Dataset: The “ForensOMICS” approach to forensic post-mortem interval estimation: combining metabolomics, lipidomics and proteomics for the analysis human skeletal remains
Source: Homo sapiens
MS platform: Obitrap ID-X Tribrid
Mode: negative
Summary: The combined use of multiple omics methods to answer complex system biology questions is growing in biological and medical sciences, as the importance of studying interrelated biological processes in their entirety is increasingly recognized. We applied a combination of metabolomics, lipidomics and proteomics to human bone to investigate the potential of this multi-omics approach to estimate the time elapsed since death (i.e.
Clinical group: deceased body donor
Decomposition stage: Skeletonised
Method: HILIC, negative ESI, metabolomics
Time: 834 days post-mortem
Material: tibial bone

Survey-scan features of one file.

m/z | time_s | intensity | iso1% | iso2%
761.542 | 303 | 4.9e4 | 39 | -
616.504 | 303 | 4.0e4 | - | -
544.456 | 303 | 3.9e4 | 33 | -
672.414 | 303 | 5.8e4 | 52 | -
584.466 | 303 | 4.7e4 | 49 | -
1050.714 | 304 | 7.0e4 | 65 | -
458.419 | 304 | 4.9e4 | - | -
1009.686 | 304 | 4.6e4 | 66 | -
689.402 | 304 | 4.5e4 | 54 | -
1024.698 | 304 | 9.8e4 | - | -
789.571 | 304 | 6.6e4 | - | -
773.485 | 304 | 3.5e4 | - | -
524.362 | 305 | 6.5e4 | - | -
545.419 | 305 | 6.2e4 | 49 | -
499.413 | 306 | 7.5e4 | - | -
1025.699 | 307 | 6.1e4 | - | -
705.549 | 307 | 1.3e5 | - | -
863.539 | 307 | 6.4e4 | 51 | -
869.540 | 307 | 4.7e4 | - | -
676.476 | 308 | 3.8e4 | - | -
579.497 | 308 | 6.1e4 | 43 | -
851.480 | 308 | 4.9e4 | 66 | -
1141.668 | 308 | 4.2e4 | - | -
1151.696 | 308 | 4.0e4 | 105 | -
821.597 | 309 | 1.4e5 | 60 | 18
706.551 | 309 | 6.8e4 | - | -
843.548 | 309 | 4.5e4 | - | -
785.476 | 309 | 3.7e4 | - | -
650.461 | 310 | 7.3e4 | 47 | -
1198.000 | 310 | 4.5e4 | 96 | -
877.211 | 311 | 1.4e5 | 88 | 67
889.553 | 311 | 1.1e5 | 54 | -
877.495 | 311 | 7.9e4 | 62 | 29
1142.671 | 311 | 5.2e4 | 91 | -
1025.748 | 311 | 5.2e4 | 68 | -
894.202 | 311 | 5.0e4 | 76 | 60
1115.651 | 312 | 1.5e5 | 68 | -
1125.680 | 312 | 1.4e5 | 71 | -
715.489 | 312 | 6.5e4 | - | -
1118.653 | 312 | 4.6e4 | - | -
811.492 | 312 | 5.6e4 | 48 | 107
725.518 | 312 | 4.6e4 | 45 | -
839.494 | 312 | 4.3e4 | - | -
1163.696 | 313 | 3.6e4 | 83 | -
566.476 | 314 | 8.0e4 | 50 | -
469.320 | 314 | 3.6e4 | - | -
1066.709 | 314 | 5.4e4 | 62 | -
1035.702 | 314 | 3.6e4 | - | -
491.445 | 315 | 1.2e5 | 38 | -
421.297 | 315 | 5.7e4 | - | -
825.583 | 315 | 4.0e4 | 80 | -
977.698 | 317 | 7.7e4 | 44 | -
1042.692 | 317 | 5.3e4 | - | -
1031.653 | 317 | 5.8e4 | 60 | -
505.330 | 317 | 4.8e4 | 35 | -
672.522 | 317 | 4.1e4 | - | -
1117.709 | 317 | 3.9e4 | 89 | -
1067.634 | 318 | 1.7e5 | 64 | 58
1108.684 | 318 | 1.1e5 | 58 | 30
1094.662 | 318 | 9.3e4 | 96 | 43
871.578 | 318 | 7.7e4 | 55 | -
1103.691 | 318 | 7.3e4 | - | -
459.324 | 318 | 7.1e4 | 40 | -
1137.680 | 318 | 6.6e4 | 81 | 31
1107.680 | 318 | 6.0e4 | - | -
1145.646 | 318 | 5.1e4 | 74 | -
855.505 | 318 | 5.0e4 | 45 | -
1191.640 | 318 | 3.9e4 | 66 | -
618.349 | 318 | 3.6e4 | - | -
793.558 | 318 | 1.4e5 | - | -
787.518 | 318 | 1.1e5 | 46 | -
917.563 | 318 | 7.4e4 | 78 | 30
820.578 | 318 | 6.2e4 | - | -
453.429 | 318 | 4.5e4 | - | -
648.445 | 318 | 3.7e4 | 56 | -
1085.672 | 319 | 3.6e4 | - | -
1064.647 | 319 | 1.6e5 | 46 | -
1053.614 | 319 | 4.9e4 | 77 | 54
1179.731 | 321 | 3.6e4 | - | -
549.450 | 322 | 9.3e4 | 35 | -
809.513 | 322 | 6.8e4 | - | -
467.444 | 322 | 6.7e4 | - | -
718.852 | 323 | 3.7e4 | - | -
865.496 | 323 | 6.5e4 | 46 | -
646.477 | 323 | 4.0e4 | 53 | -
885.593 | 324 | 9.8e4 | - | -
827.506 | 324 | 9.7e4 | - | -
877.553 | 324 | 7.7e4 | 67 | -
621.434 | 324 | 6.9e4 | - | -
1111.929 | 324 | 6.1e4 | 99 | -
1189.750 | 324 | 4.6e4 | 64 | -
801.490 | 324 | 4.0e4 | - | -
719.564 | 324 | 2.0e5 | 48 | -
903.569 | 324 | 1.6e5 | 53 | -
1085.913 | 324 | 1.2e5 | 72 | 29
825.507 | 324 | 7.9e4 | - | -
892.513 | 324 | 6.5e4 | - | -
957.652 | 324 | 5.2e4 | 68 | -
1059.897 | 324 | 4.3e4 | 95 | -
1013.745 | 324 | 3.8e4 | - | -
1040.766 | 325 | 5.1e4 | - | -
899.610 | 325 | 3.5e4 | - | -
813.533 | 326 | 1.2e5 | 33 | -
857.563 | 326 | 6.3e4 | 52 | -
927.560 | 326 | 4.7e4 | - | -
623.469 | 326 | 1.5e5 | - | -
891.510 | 326 | 1.3e5 | - | -
837.619 | 326 | 3.5e4 | - | -
1191.765 | 327 | 6.9e4 | - | -
639.456 | 327 | 5.2e4 | - | -
1129.667 | 327 | 9.6e4 | 70 | 57
612.437 | 327 | 6.7e4 | 41 | -
729.505 | 327 | 6.5e4 | 55 | 41
1039.762 | 327 | 6.0e4 | - | -
1151.694 | 327 | 3.7e4 | - | -
1192.769 | 328 | 5.5e4 | 55 | -
926.665 | 328 | 4.3e4 | - | -
1139.696 | 329 | 8.2e4 | 66 | -
531.439 | 329 | 5.6e4 | 37 | -
561.453 | 330 | 1.8e5 | 36 | -
751.556 | 330 | 8.2e4 | 38 | -
741.528 | 330 | 4.1e4 | 75 | 50
680.471 | 331 | 1.5e5 | - | -
614.497 | 331 | 6.4e4 | 31 | -
670.442 | 331 | 4.4e4 | - | -
572.466 | 331 | 3.5e4 | - | -
446.374 | 332 | 1.1e5 | 27 | -
659.509 | 332 | 4.0e4 | - | -
768.522 | 332 | 3.9e4 | - | -
553.481 | 333 | 4.3e4 | 53 | -
658.505 | 333 | 1.1e5 | - | -
834.593 | 333 | 7.0e4 | - | -
807.574 | 334 | 2.0e5 | - | -
931.579 | 334 | 1.5e5 | 70 | 24
579.496 | 334 | 6.9e4 | 48 | -
841.576 | 334 | 5.9e4 | 57 | -
1107.683 | 334 | 5.7e4 | 76 | 76
886.596 | 334 | 5.4e4 | - | -
974.663 | 334 | 4.5e4 | 74 | -
660.458 | 335 | 1.5e5 | 44 | 19
1081.664 | 336 | 5.4e4 | 58 | -
1117.711 | 336 | 3.5e4 | - | -
1093.668 | 337 | 8.9e4 | 78 | 109
1091.677 | 337 | 6.1e4 | 84 | -
1103.688 | 337 | 5.6e4 | 55 | -
1105.709 | 337 | 4.8e4 | 66 | -
605.439 | 337 | 4.5e4 | 51 | -
526.445 | 338 | 1.1e5 | 35 | -
739.534 | 338 | 1.0e5 | 44 | -
405.325 | 338 | 8.6e4 | 39 | -
756.523 | 338 | 1.4e5 | 47 | -
853.510 | 338 | 1.1e5 | 61 | 21
1067.631 | 338 | 7.5e4 | 72 | 52
543.436 | 338 | 6.1e4 | 32 | -
516.416 | 338 | 5.1e4 | 43 | 26
1031.651 | 338 | 3.7e4 | - | -
571.486 | 338 | 3.7e4 | - | -
807.520 | 339 | 9.8e4 | 48 | 12
468.321 | 339 | 4.0e4 | - | -
441.302 | 339 | 3.6e4 | - | -
543.463 | 339 | 3.9e4 | 49 | 35
695.534 | 340 | 1.2e5 | 20 | -
557.479 | 340 | 1.2e5 | 34 | 34
667.469 | 340 | 1.2e5 | 39 | 20
553.492 | 340 | 1.0e5 | 42 | -
374.904 | 340 | 5.3e4 | - | -
640.422 | 340 | 3.9e4 | 60 | -
584.498 | 341 | 1.8e5 | 40 | 11
570.482 | 341 | 7.3e4 | - | -
605.472 | 341 | 1.5e5 | 41 | -
702.459 | 341 | 1.2e5 | 49 | 21
754.461 | 342 | 8.6e4 | 49 | -
564.533 | 342 | 6.5e4 | - | -
510.879 | 342 | 6.4e4 | - | -
656.469 | 342 | 6.0e4 | 41 | -
822.448 | 342 | 4.5e4 | 45 | -
779.586 | 342 | 5.5e4 | 50 | -
542.476 | 342 | 5.1e4 | - | -
577.481 | 343 | 4.9e4 | - | -
513.429 | 344 | 6.1e4 | 50 | -
721.547 | 344 | 5.6e4 | 45 | -
833.558 | 344 | 4.4e4 | 43 | -
755.542 | 345 | 1.2e5 | 48 | -
489.429 | 345 | 1.1e5 | 33 | -
879.548 | 345 | 8.5e4 | 70 | 21
409.309 | 345 | 8.3e4 | 41 | -
692.483 | 345 | 4.0e4 | - | -
552.424 | 345 | 3.6e4 | 37 | -
535.434 | 345 | 1.5e5 | 33 | 12
760.554 | 345 | 1.3e5 | 41 | -
733.500 | 345 | 4.7e4 | 34 | -
666.438 | 345 | 4.6e4 | 53 | -
525.406 | 345 | 4.4e4 | 44 | -
750.525 | 345 | 4.1e4 | - | -
569.451 | 346 | 7.0e4 | 35 | -
542.432 | 346 | 6.9e4 | - | -
1141.667 | 346 | 5.8e4 | - | -
552.461 | 346 | 1.2e5 | 39 | -
1151.696 | 346 | 3.7e4 | 93 | -
646.477 | 348 | 8.8e4 | 51 | -
